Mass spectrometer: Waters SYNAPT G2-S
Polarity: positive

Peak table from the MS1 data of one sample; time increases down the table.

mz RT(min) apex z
130.050 5.65 1.1e3 -
527.153 5.65 9.0e2 -
373.145 5.65 8.3e2 -
179.917 5.65 6.3e2 -
145.065 5.73 2.1e3 -
451.192 5.73 1.3e3 -
414.269 5.73 6.8e2 -
277.108 5.73 6.8e2 -
427.153 5.79 1.3e3 -
229.086 5.85 2.5e3 -
473.198 5.85 2.1e3 -
197.132 5.85 1.3e3 -
425.142 5.85 1.1e3 -
112.956 5.85 9.4e2 -
447.128 5.85 4.2e2 -
372.237 5.93 2.1e3 -
517.129 5.93 9.8e2 -
187.112 5.99 2.5e3 -
515.188 5.99 2.0e3 -
219.137 5.99 1.4e3 -
161.059 5.99 1.4e3 -
217.122 5.99 1.2e3 -
236.168 5.99 8.0e2 -
260.127 6.07 2.1e3 -
411.199 6.07 2.1e3 -
427.158 6.07 1.4e3 -
221.081 6.07 1.1e3 -
209.116 6.07 8.7e2 -
141.018 6.07 7.0e2 -
105.070 6.13 2.1e3 -
377.194 6.13 1.8e3 -
135.081 6.13 1.7e3 -
121.065 6.13 1.5e3 -
217.158 6.13 1.4e3 -
371.168 6.13 1.1e3 -
175.075 6.13 8.0e2 -
196.976 6.13 5.2e2 -
141.070 6.21 2.5e3 -
449.177 6.21 2.4e3 -
205.088 6.21 2.3e3 -
187.148 6.21 2.3e3 -
472.155 6.21 2.2e3 -
235.093 6.21 1.4e3 -
527.247 6.21 1.4e3 -
303.157 6.21 1.4e3 -
143.086 6.21 1.2e3 -
183.116 6.21 1.1e3 -
469.202 6.21 8.8e2 -
339.177 6.21 8.7e2 -
223.132 6.21 7.8e2 -
167.106 6.27 2.0e3 -
173.096 6.27 1.9e3 -
221.154 6.27 1.6e3 -
345.171 6.27 1.2e3 -
319.151 6.27 1.2e3 -
221.117 6.27 6.5e2 -
214.986 6.27 6.1e2 -
382.257 6.33 2.2e3 -
290.141 6.33 2.2e3 -
229.141 6.33 2.0e3 -
245.154 6.33 2.0e3 -
171.117 6.33 1.6e3 -
239.163 6.33 1.5e3 -
395.239 6.33 1.5e3 -
451.155 6.33 1.3e3 -
233.153 6.33 1.2e3 -
323.145 6.33 1.1e3 -
211.148 6.33 9.8e2 -
259.132 6.33 9.5e2 -
129.069 6.41 1.5e3 -
203.143 6.41 1.2e3 -
548.249 6.47 2.3e3 -
107.086 6.47 2.1e3 -
305.172 6.47 2.1e3 -
130.050 6.47 2.0e3 -
247.168 6.47 2.0e3 -
229.158 6.47 1.8e3 -
397.183 6.47 1.8e3 -
175.112 6.47 1.7e3 -
365.192 6.47 1.7e3 -
363.178 6.47 1.6e3 -
463.191 6.47 1.6e3 -
163.111 6.47 1.5e3 -
157.101 6.47 1.4e3 -
307.152 6.47 1.3e3 -
177.164 6.47 1.2e3 -
325.161 6.47 1.2e3 -
433.184 6.47 9.9e2 -
241.195 6.47 9.4e2 -
317.136 6.47 9.2e2 -
401.214 6.47 8.8e2 -
123.081 6.47 5.6e2 -
337.251 6.55 2.1e3 -
488.296 6.55 2.0e3 -
177.091 6.55 2.0e3 -
275.163 6.55 1.8e3 -
415.192 6.55 1.6e3 -
281.225 6.55 1.5e3 -
249.147 6.55 1.4e3 -
109.101 6.55 1.3e3 -
185.132 6.55 1.3e3 -
233.116 6.55 1.3e3 -
293.172 6.55 1.3e3 -
551.243 6.55 1.2e3 -
427.193 6.55 1.0e3 -
315.177 6.55 9.5e2 -
391.208 6.55 8.9e2 -
333.166 6.55 8.2e2 -
251.164 6.55 7.2e2 -
333.204 6.55 6.5e2 -
667.363 6.61 2.5e3 -
231.138 6.61 1.9e3 -
531.216 6.61 1.5e3 -
261.147 6.61 1.3e3 -
275.200 6.61 1.2e3 -
553.259 6.61 1.0e3 -
409.218 6.61 8.3e2 -
489.244 6.69 2.4e3 -
263.162 6.69 2.0e3 -
151.076 6.69 1.6e3 -
359.185 6.69 1.2e3 -
291.157 6.69 1.0e3 -
307.188 6.69 9.2e2 -
377.193 6.69 8.3e2 -
335.181 6.69 7.6e2 -
287.164 6.69 6.2e2 -
483.217 6.75 2.2e3 -
467.188 6.75 2.0e3 -
193.122 6.75 1.3e3 -
521.270 6.75 1.1e3 -
249.184 6.75 1.1e3 -
277.178 6.75 8.4e2 -
165.127 6.75 5.5e2 -
179.143 6.81 2.2e3 -
137.133 6.81 1.9e3 -
519.218 6.81 1.9e3 -
118.065 6.81 1.9e3 -
413.287 6.81 1.8e3 -
183.119 6.81 1.7e3 -
119.086 6.81 1.6e3 -
393.223 6.81 1.3e3 -
347.182 6.81 9.2e2 -
375.214 6.81 8.0e2 -
335.219 6.81 6.7e2 -
197.131 6.81 6.6e2 -
201.163 6.89 2.4e3 -
207.174 6.89 1.8e3 -
149.132 6.89 1.7e3 -
227.071 6.89 1.3e3 -
379.210 6.89 1.1e3 -
377.229 6.89 1.1e3 -
324.120 6.89 1.1e3 -
309.167 6.89 1.1e3 -
414.268 6.89 9.5e2 -
309.204 6.89 9.4e2 -
425.214 6.89 7.5e2 -
340.270 6.89 6.4e2 -
651.367 6.95 2.5e3 -
399.324 6.95 1.8e3 -
267.171 6.95 5.7e2 -
483.252 7.03 1.1e3 -
221.190 7.03 1.1e3 -
459.195 7.03 1.1e3 -
247.131 7.03 1.1e3 -
219.138 7.03 1.0e3 -
511.249 7.09 2.5e3 -
325.161 7.09 2.2e3 -
395.168 7.09 2.2e3 -
344.188 7.09 2.1e3 -
163.148 7.09 1.5e3 -
371.257 7.09 1.4e3 -
523.286 7.09 1.1e3 -
301.156 7.09 1.0e3 -
181.072 7.09 4.9e2 -
259.168 7.09 4.6e2 -
319.227 7.09 3.9e2 -
141.958 7.09 3.9e2 -
467.224 7.17 9.4e2 -
471.253 7.17 5.2e2 -
339.178 7.23 1.5e3 -
279.232 7.23 1.2e3 -
308.206 7.23 7.3e2 -
265.141 7.23 6.5e2 -
443.222 7.29 1.8e3 -
271.187 7.37 2.4e3 -
469.239 7.37 1.2e3 -
315.170 7.37 1.1e3 -
335.183 7.37 6.7e2 -
495.255 7.37 6.5e2 -
339.158 7.37 6.0e2 -
464.280 7.37 5.0e2 -
297.183 7.37 5.0e2 -
193.132 7.37 4.7e2 -
184.886 7.37 4.4e2 -
489.249 7.37 4.4e2 -
465.282 7.37 3.1e2 -
345.164 7.37 2.4e2 -
405.224 7.50 2.0e3 -
117.960 7.50 9.1e2 -
273.097 7.50 2.7e2 -
493.274 7.56 1.8e3 -
537.301 7.56 1.3e3 -
421.219 7.56 1.3e3 -
443.203 7.56 6.6e2 -
263.160 7.56 4.4e2 -
149.023 7.56 4.4e2 -
220.936 7.56 2.2e2 -
527.310 7.56 1.9e2 -
299.201 7.64 1.6e3 -
329.173 7.64 6.1e2 -
433.183 7.64 3.1e2 -
221.161 7.64 2.0e2 -
350.254 7.70 2.1e3 -
115.964 7.70 2.1e3 -
286.310 7.70 1.5e3 -
345.202 7.70 5.2e2 -
293.172 7.70 4.9e2 -
361.235 7.70 2.9e2 -
227.126 7.83 1.9e2 -
283.225 7.83 1.4e2 -
311.217 7.89 2.9e2 -
333.202 7.89 2.4e2 -
330.206 7.89 2.0e2 -
128.957 7.89 1.5e2 -
186.186 7.97 5.6e2 -
265.180 7.97 3.0e2 -
178.122 7.97 2.7e2 -
447.267 7.97 1.4e2 -
471.235 8.03 9.1e2 -
174.127 8.03 8.3e2 -
293.209 8.03 8.2e2 -
245.151 8.03 6.7e2 -
119.089 8.03 3.3e2 -
157.087 8.03 2.8e2 -
575.283 8.03 2.8e2 -
116.972 8.03 2.4e2 -
271.203 8.03 2.3e2 -
323.161 8.10 8.6e2 -
351.212 8.10 8.1e2 -
259.167 8.10 6.2e2 -
102.954 8.10 3.5e2 -
142.987 8.10 2.6e2 -
375.214 8.16 2.2e3 -
354.285 8.16 1.6e3 -
112.967 8.16 6.0e2 -
283.188 8.16 2.4e2 -
133.931 8.16 1.9e2 -
125.970 8.16 1.8e2 -
367.244 8.22 1.3e3 -
126.960 8.22 8.7e2 -
317.209 8.22 5.1e2 -
327.192 8.22 3.9e2 -
167.987 8.22 2.7e2 -
250.182 8.22 1.9e2 -
271.167 8.22 1.3e2 -
402.358 8.30 1.4e3 -
436.344 8.30 1.3e3 -
321.203 8.30 6.9e2 -
143.981 8.30 3.7e2 -
281.173 8.30 2.9e2 -
359.216 8.30 2.8e2 -
145.954 8.30 2.6e2 -
135.044 8.30 2.5e2 -
291.192 8.30 2.5e2 -
329.207 8.35 8.1e2 -
100.510 8.35 7.8e2 -
200.200 8.35 3.2e2 -
230.143 8.35 2.8e2 -
200.864 8.35 2.6e2 -
319.222 8.35 1.9e2 -
100.957 8.43 2.3e3 1
133.064 8.49 1.4e3 -
143.959 8.49 5.7e2 -
313.163 8.49 3.8e2 -
245.098 8.49 3.3e2 -
100.013 8.49 2.1e2 -
360.360 8.57 2.3e3 -
282.279 8.57 1.5e3 -
263.198 8.57 9.9e2 -
271.155 8.57 2.6e2 -
195.122 8.57 1.6e2 -
124.964 8.63 1.5e3 -
385.176 8.63 1.1e3 -
379.246 8.63 8.3e2 -
351.192 8.63 7.4e2 -
105.034 8.63 7.4e2 -
502.290 8.63 7.0e2 -
383.308 8.63 5.8e2 -
105.070 8.63 4.9e2 -
306.895 8.63 2.1e2 -
395.240 8.68 1.4e3 -
561.359 8.68 8.8e2 -
473.306 8.68 8.2e2 -
165.991 8.68 5.1e2 -
230.141 8.68 4.0e2 -
405.170 8.68 1.9e2 -
277.213 8.76 1.4e3 -
279.193 8.76 8.7e2 -
405.260 8.76 5.0e2 -
243.884 8.76 3.1e2 -
149.024 8.82 1.9e3 -
215.890 8.82 3.5e2 -
138.054 8.82 3.2e2 -
133.975 8.82 3.2e2 -
365.227 8.82 2.7e2 -
126.960 8.90 6.3e2 -
349.234 8.90 5.4e2 -
508.379 8.90 5.0e2 1
361.232 8.90 2.7e2 -
291.232 8.96 5.6e2 -
311.121 8.96 2.5e2 -
227.200 8.96 2.4e2 -
291.228 9.04 1.7e3 -
313.213 9.04 1.7e3 -
228.232 9.04 1.3e3 -
321.239 9.04 1.0e3 -
311.126 9.04 4.3e2 -
255.122 9.04 2.4e2 -
138.980 9.04 2.2e2 -
282.278 9.09 2.4e3 -
550.430 9.09 1.8e3 -
391.224 9.09 1.0e3 -
383.183 9.09 6.8e2 -
367.244 9.09 4.6e2 -
174.090 9.09 4.3e2 -
177.113 9.09 2.9e2 -
311.218 9.15 2.1e3 -
619.436 9.15 7.2e2 -
399.212 9.23 1.3e3 -
307.224 9.23 6.0e2 -
134.071 9.23 5.2e2 -
381.261 9.23 2.9e2 -
162.907 9.23 2.1e2 -
305.244 9.29 9.4e2 -
156.042 9.29 7.6e2 -
467.304 9.29 6.7e2 -
577.367 9.29 4.0e2 -
152.022 9.29 3.5e2 -
335.217 9.29 3.1e2 -
357.239 9.37 9.5e2 -
377.265 9.37 6.2e2 -
350.253 9.37 6.0e2 -
575.411 9.37 5.9e2 -
104.071 9.37 5.4e2 -
473.340 9.37 5.4e2 -
413.288 9.37 5.3e2 -
242.846 9.37 4.4e2 -
114.091 9.37 4.0e2 -
221.165 9.37 3.3e2 -
365.103 9.37 3.0e2 -
497.391 9.37 2.5e2 -
381.112 9.37 2.3e2 -
427.244 9.43 1.3e3 -
199.180 9.43 1.3e3 -
220.112 9.43 7.9e2 -
622.470 9.43 7.7e2 -
174.082 9.43 7.2e2 -
355.243 9.43 6.9e2 -
285.204 9.43 6.8e2 -
545.400 9.43 4.8e2 -
132.077 9.43 4.8e2 -
107.060 9.43 4.3e2 -
251.127 9.43 3.7e2 -
153.066 9.43 3.7e2 -
317.136 9.43 3.5e2 -
201.111 9.43 3.2e2 -
362.761 9.43 2.9e2 -
160.097 9.43 2.9e2 -
456.836 9.43 2.3e2 -
371.255 9.51 2.4e3 -
360.243 9.51 1.1e3 -
114.066 9.51 1.0e3 -
351.252 9.51 9.7e2 -
531.383 9.51 9.6e2 1
329.227 9.51 7.7e2 -
664.514 9.51 6.9e2 -
138.055 9.51 6.8e2 -
239.089 9.51 5.9e2 -
595.344 9.51 5.5e2 -
145.105 9.51 4.8e2 -
319.260 9.51 4.8e2 -
305.157 9.51 4.7e2 -
407.276 9.51 4.2e2 -
207.111 9.51 4.0e2 -
221.114 9.51 3.9e2 -
284.815 9.51 3.7e2 -
164.929 9.51 3.7e2 -
133.076 9.51 3.5e2 -
172.152 9.51 3.3e2 -
245.134 9.51 3.1e2 -
430.239 9.51 2.9e2 -
310.201 9.51 1.9e2 -
200.863 9.57 1.8e3 -
166.084 9.57 1.3e3 -
339.249 9.57 1.3e3 -
187.126 9.57 1.2e3 -
427.301 9.57 1.2e3 -
663.462 9.57 1.0e3 -
345.238 9.57 5.6e2 -
398.240 9.57 5.2e2 -
